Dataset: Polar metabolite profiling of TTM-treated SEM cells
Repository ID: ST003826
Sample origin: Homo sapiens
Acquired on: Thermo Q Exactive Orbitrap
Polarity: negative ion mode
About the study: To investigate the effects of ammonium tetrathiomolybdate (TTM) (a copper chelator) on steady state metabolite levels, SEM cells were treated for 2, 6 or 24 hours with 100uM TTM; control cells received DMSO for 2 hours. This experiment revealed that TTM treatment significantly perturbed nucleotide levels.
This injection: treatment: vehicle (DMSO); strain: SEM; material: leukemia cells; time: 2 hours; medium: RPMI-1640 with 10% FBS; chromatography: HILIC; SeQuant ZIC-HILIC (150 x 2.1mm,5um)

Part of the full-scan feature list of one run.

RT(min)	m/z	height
0.31	94.981	7.6e6
1.19	94.980	8.0e6
1.29	194.905	6.0e6
1.37	654.303	6.6e6
1.37	885.553	4.1e6
1.45	846.590	4.1e6
1.47	374.245	5.2e6
1.51	454.967	8.4e6
1.51	283.264	7.8e6
1.51	332.005	6.3e6
1.51	485.991	5.1e6
1.51	820.573	5.0e6
1.52	255.232	9.8e6
1.54	422.996	4.5e8
1.54	379.006	3.9e8
1.54	226.017	1.2e8
1.54	153.996	8.0e7
1.54	847.004	4.5e7
1.54	333.013	3.7e7
1.54	306.985	2.6e7
1.54	242.012	2.5e7
1.54	350.975	2.4e7
1.54	364.984	5.9e6
1.54	349.008	5.8e6
1.54	265.028	4.3e6
1.54	152.988	3.7e6
1.56	347.034	5.1e6
1.58	293.175	4.4e6
1.62	549.958	4.9e6
1.70	157.123	3.5e6
1.79	94.980	9.4e6
1.89	547.962	1.3e7
2.16	197.009	4.6e6
2.27	153.997	2.0e7
2.27	161.035	4.0e6
2.29	155.985	1.2e7
2.35	646.986	1.1e7
2.56	170.001	8.3e6
2.60	178.992	8.5e7
2.60	193.007	2.5e7
2.60	222.981	2.4e7
2.62	94.980	1.0e7
2.70	148.994	4.4e7
2.70	446.970	1.9e7
2.70	120.999	8.7e6
2.72	164.989	1.0e7
2.74	227.019	5.2e6
2.81	121.029	3.7e6
2.83	150.002	6.1e6
2.85	154.014	6.8e6
3.03	458.908	7.4e7
3.05	257.030	6.4e6
3.14	126.968	1.0e7
3.16	94.980	9.4e6
3.16	124.993	3.9e6
3.16	410.959	3.5e6
3.18	135.056	3.8e6
3.20	142.963	7.0e6
3.24	110.991	2.8e7
3.26	107.991	1.1e7
3.28	152.989	1.1e8
3.28	124.994	7.9e6
3.28	120.999	5.9e6
3.30	340.953	5.8e6
3.31	142.963	1.1e7
3.33	292.964	4.1e7
3.33	854.885	8.2e6
3.33	426.906	6.8e6
3.33	426.912	5.9e6
3.35	338.957	3.9e7
3.35	153.006	3.9e6
3.37	123.008	8.4e6
3.37	170.958	7.7e6
3.39	426.936	8.8e8
3.39	184.961	1.7e8
3.39	153.992	1.0e7
3.39	294.960	5.4e6
3.39	430.926	4.9e6
3.39	114.968	4.6e6
3.41	154.963	6.7e7
3.41	228.950	4.5e7
3.41	126.968	2.5e7
3.41	382.947	1.4e7
3.41	289.953	7.9e6
3.41	136.004	6.1e6
3.41	339.961	4.6e6
3.43	291.956	6.6e6
3.45	139.989	4.7e6
3.47	107.991	1.6e7
3.56	122.991	5.1e7
3.56	126.968	1.9e7
3.56	822.911	1.7e7
3.58	110.991	5.1e7
3.58	107.991	1.5e7
3.58	145.014	7.2e6
3.60	124.994	1.3e7
3.62	229.958	9.0e6
3.66	110.991	5.9e7
3.66	117.019	4.0e6
3.77	153.992	1.2e7
3.79	258.976	5.8e6
3.79	139.023	3.9e6
3.83	257.999	7.3e6
3.85	164.017	6.0e6
3.89	139.989	2.6e7
3.89	206.989	4.2e6
3.91	153.993	1.0e7
3.91	154.995	3.9e6
3.93	197.480	7.7e6
3.95	124.994	1.3e7
3.95	232.992	4.7e6
3.95	202.986	3.9e6
3.97	234.984	5.6e6
3.98	139.989	3.0e7
3.98	234.969	4.3e6
3.98	257.955	3.5e6
4.00	154.984	1.1e7
4.00	256.973	4.7e6
4.08	396.969	4.8e7
4.08	306.966	5.5e6
4.08	259.969	5.1e6
4.10	261.973	5.7e6
4.12	215.994	8.9e6
4.12	257.959	5.1e6
4.14	275.979	7.9e7
4.14	139.989	3.5e7
4.14	233.981	3.0e7
4.14	257.995	2.4e7
4.14	168.984	1.7e7
4.14	217.986	1.6e7
4.14	135.986	7.7e6
4.14	177.979	5.6e6
4.14	188.983	3.6e6
4.16	110.991	7.8e7
4.16	261.980	3.1e7
4.16	227.004	2.5e7
4.16	123.998	1.1e7
4.16	230.981	1.1e7
4.16	174.001	5.0e6
4.16	257.868	3.9e6
4.20	198.001	4.7e6
4.20	229.015	3.9e6
4.21	257.992	1.7e7
4.21	106.996	1.2e7
4.21	134.007	4.7e6
4.21	124.986	4.3e6
4.23	213.991	2.5e7
4.23	199.009	2.3e7
4.23	242.981	2.3e7
4.23	244.973	1.2e7
4.23	189.991	7.0e6
4.23	214.986	4.8e6
4.25	260.992	4.2e7
4.25	232.973	3.6e7
4.25	309.984	1.0e7
4.25	171.014	7.7e6
4.25	123.994	6.2e6
4.27	396.969	5.3e7
4.27	153.992	1.4e7
4.29	140.981	2.5e7
4.29	203.994	1.1e7
4.29	171.987	1.1e7
4.29	138.991	4.3e6
4.29	154.003	4.0e6
4.31	88.105	3.5e6
4.33	151.981	1.0e7
4.35	394.930	1.2e7
4.35	257.963	1.1e7
4.37	351.978	4.7e7
4.37	154.984	1.2e7
4.37	139.985	5.4e6
4.39	245.981	1.6e7
4.39	204.978	9.7e6
4.39	205.974	4.5e6
4.39	123.986	4.5e6
4.41	258.092	3.6e6
4.43	197.977	7.7e6
4.43	352.980	6.1e6
4.44	174.983	7.9e6
4.46	196.978	6.8e7
4.46	155.992	2.3e7
4.46	228.978	8.4e6
4.46	111.994	5.1e6
4.48	152.989	2.4e8
4.48	197.986	2.0e8
4.48	169.991	2.0e8
4.48	261.995	7.2e6
4.48	225.996	5.9e6
4.48	228.996	3.7e6
4.50	257.981	3.9e9
4.50	138.986	5.3e8
4.50	229.986	3.2e8
4.50	307.988	1.0e8
4.50	122.991	7.2e7
4.50	303.974	7.1e7
4.50	231.989	3.5e7
4.50	155.000	3.4e7
4.50	205.986	3.4e7
4.50	200.017	3.0e7
4.50	231.982	2.9e7
